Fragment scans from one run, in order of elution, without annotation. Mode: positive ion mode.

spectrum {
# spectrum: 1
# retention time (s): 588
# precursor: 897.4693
# Mass,relative abundance
163.111,17
164.118,7
205.121,14
260.128,8
365.194,9
415.179,18
458.154,7
563.140,10
563.227,100
564.174,14
564.221,28
619.288,52
620.160,7
620.292,32
621.288,7
622.336,7
675.358,50
676.363,19
711.273,10
729.284,24
730.287,14
785.285,7
}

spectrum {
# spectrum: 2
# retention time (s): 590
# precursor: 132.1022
# Mass,relative abundance
86.090,14
91.021,16
121.964,38
132.104,100
}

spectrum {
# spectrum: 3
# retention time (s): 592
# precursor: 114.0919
# Mass,relative abundance
114.071,13
114.091,100
}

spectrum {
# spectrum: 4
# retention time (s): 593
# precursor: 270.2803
# Mass,relative abundance
199.116,16
270.282,100
}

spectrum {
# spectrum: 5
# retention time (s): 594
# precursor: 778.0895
# Mass,relative abundance
124.121,22
203.103,20
208.014,15
230.952,19
243.939,23
246.081,16
273.094,21
287.977,18
297.937,20
317.927,20
338.926,22
371.031,23
431.965,20
445.125,21
493.939,18
501.838,18
593.534,24
693.944,18
693.994,100
736.056,32
740.970,17
763.082,16
}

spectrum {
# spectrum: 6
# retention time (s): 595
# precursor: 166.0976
# Mass,relative abundance
124.015,7
124.087,22
148.088,7
166.101,100
}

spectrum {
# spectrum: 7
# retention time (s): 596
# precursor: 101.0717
# Mass,relative abundance
100.072,8
100.103,8
101.037,11
101.071,100
}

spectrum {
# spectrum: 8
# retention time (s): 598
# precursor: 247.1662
# Mass,relative abundance
124.049,17
124.088,100
125.093,12
165.109,21
166.882,9
172.870,9
181.975,11
206.121,14
226.888,10
234.853,6
242.153,3
}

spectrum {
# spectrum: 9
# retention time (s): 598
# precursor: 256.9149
# Mass,relative abundance
97.057,39
141.975,78
159.926,49
163.140,41
169.095,50
171.982,55
183.082,49
183.953,42
186.959,44
188.891,29
204.862,44
215.890,66
221.901,40
232.934,38
233.896,70
237.026,29
240.275,49
250.877,37
250.917,80
250.937,70
251.906,100
251.937,35
}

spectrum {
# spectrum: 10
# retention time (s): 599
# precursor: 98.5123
# Mass,relative abundance
75.714,29
87.010,45
89.006,56
97.012,63
98.515,100
}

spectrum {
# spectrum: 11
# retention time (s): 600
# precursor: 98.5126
# Mass,relative abundance
84.969,50
87.004,100
88.006,52
96.009,80
97.001,55
97.011,44
}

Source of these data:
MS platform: maXis
Run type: blank
Dataset: Staphylococcus healthy skin isolates
